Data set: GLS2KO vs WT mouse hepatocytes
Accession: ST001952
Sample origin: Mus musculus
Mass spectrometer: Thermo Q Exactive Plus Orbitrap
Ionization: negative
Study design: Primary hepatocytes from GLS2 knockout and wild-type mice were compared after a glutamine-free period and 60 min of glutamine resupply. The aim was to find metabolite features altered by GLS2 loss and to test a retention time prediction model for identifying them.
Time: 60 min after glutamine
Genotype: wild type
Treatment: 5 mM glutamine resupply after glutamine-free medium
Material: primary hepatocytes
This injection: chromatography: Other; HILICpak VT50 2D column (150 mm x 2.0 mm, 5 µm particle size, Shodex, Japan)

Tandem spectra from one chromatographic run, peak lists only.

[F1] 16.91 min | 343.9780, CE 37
strong (>30%): 98.9493
medium (5-30%): 59.5888 81.3909 95.1940

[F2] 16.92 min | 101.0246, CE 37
strong (>30%): 84.9515

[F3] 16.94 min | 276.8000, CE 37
strong (>30%): 126.9053 276.8001

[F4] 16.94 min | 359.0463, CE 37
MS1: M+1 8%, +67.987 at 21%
strong (>30%): 168.0285 359.0464
medium (5-30%): 100.0407

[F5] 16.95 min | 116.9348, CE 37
strong (>30%): 73.0295 116.9349
medium (5-30%): 71.0908
weak (<5%): 81.0729

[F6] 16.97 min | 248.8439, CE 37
strong (>30%): 98.9493
medium (5-30%): 126.9052 248.8442
weak (<5%): 71.8806 168.0288

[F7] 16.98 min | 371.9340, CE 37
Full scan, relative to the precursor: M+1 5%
strong (>30%): 126.9054

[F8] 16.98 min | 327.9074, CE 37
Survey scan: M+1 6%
strong (>30%): 126.9054

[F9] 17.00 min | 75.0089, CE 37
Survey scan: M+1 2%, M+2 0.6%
strong (>30%): 75.0089
medium (5-30%): 72.9932

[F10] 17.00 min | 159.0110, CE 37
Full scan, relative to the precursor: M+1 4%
strong (>30%): 101.0054 159.0111
weak (<5%): 115.0211

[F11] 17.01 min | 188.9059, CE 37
strong (>30%): 88.8982 126.9053 136.1510 149.0596

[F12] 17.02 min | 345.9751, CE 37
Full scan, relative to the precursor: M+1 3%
strong (>30%): 100.9464
medium (5-30%): 52.5330 68.1115 72.3003 72.3036 85.5899 132.3729 138.6845 184.4541 329.4898 340.0426
weak (<5%): 57.9273 133.3724 185.6248

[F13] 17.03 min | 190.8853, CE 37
strong (>30%): 174.8902 190.8853
weak (<5%): 132.0408 142.1733

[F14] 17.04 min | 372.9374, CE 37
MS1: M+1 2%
strong (>30%): 126.9054

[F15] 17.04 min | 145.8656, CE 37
strong (>30%): 102.0563 128.0358

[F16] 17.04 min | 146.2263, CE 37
strong (>30%): 102.0563 128.0357

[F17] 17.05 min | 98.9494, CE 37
strong (>30%): 98.9493
weak (<5%): 82.9544

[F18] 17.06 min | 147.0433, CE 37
strong (>30%): 103.0596 129.0392
medium (5-30%): 102.0563

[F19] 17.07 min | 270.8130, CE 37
strong (>30%): 126.9052
weak (<5%): 270.8139

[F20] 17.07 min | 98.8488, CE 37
strong (>30%): 82.9544

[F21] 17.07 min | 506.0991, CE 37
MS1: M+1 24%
strong (>30%): 359.0465
medium (5-30%): 100.0407 168.0284
weak (<5%): 86.0456 198.9235 402.0695 440.8949

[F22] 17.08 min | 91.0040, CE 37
strong (>30%): 59.8331 62.2098

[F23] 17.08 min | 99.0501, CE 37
strong (>30%): 82.9544

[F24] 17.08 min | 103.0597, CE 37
strong (>30%): 59.0139 103.0598
medium (5-30%): 57.0346 80.0399

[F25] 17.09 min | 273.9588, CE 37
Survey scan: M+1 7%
strong (>30%): 52.6480 57.3427 63.9337 81.5996 84.8588 94.1611 107.5873 112.7504 116.1428 117.7694 122.6135 126.9051 139.3168 165.4195

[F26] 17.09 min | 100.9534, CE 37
strong (>30%): 84.9515

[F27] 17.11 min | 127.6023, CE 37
strong (>30%): 71.1663 82.0302

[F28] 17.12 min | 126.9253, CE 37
strong (>30%): 126.9052

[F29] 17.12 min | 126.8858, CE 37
strong (>30%): 126.9053
weak (<5%): 127.0499

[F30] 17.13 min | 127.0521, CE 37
strong (>30%): 126.9054
weak (<5%): 127.0486

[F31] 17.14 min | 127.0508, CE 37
strong (>30%): 126.9054
weak (<5%): 127.0495

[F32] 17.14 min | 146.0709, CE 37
strong (>30%): 102.0564 128.0358

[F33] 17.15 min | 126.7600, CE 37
strong (>30%): 126.9054
weak (<5%): 127.0481

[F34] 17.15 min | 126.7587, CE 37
strong (>30%): 126.9054
weak (<5%): 126.7567 127.0490

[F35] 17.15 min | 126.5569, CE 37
strong (>30%): 126.9054
weak (<5%): 126.7562 127.0495

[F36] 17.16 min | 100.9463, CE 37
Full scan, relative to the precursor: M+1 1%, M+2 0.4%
strong (>30%): 100.9463
weak (<5%): 84.9514

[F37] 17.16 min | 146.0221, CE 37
strong (>30%): 102.0563 128.0357

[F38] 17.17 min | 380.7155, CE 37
strong (>30%): 126.9053
medium (5-30%): 380.7155

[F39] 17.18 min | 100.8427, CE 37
strong (>30%): 84.9514

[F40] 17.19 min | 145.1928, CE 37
strong (>30%): 102.0564 128.0356
medium (5-30%): 72.0807
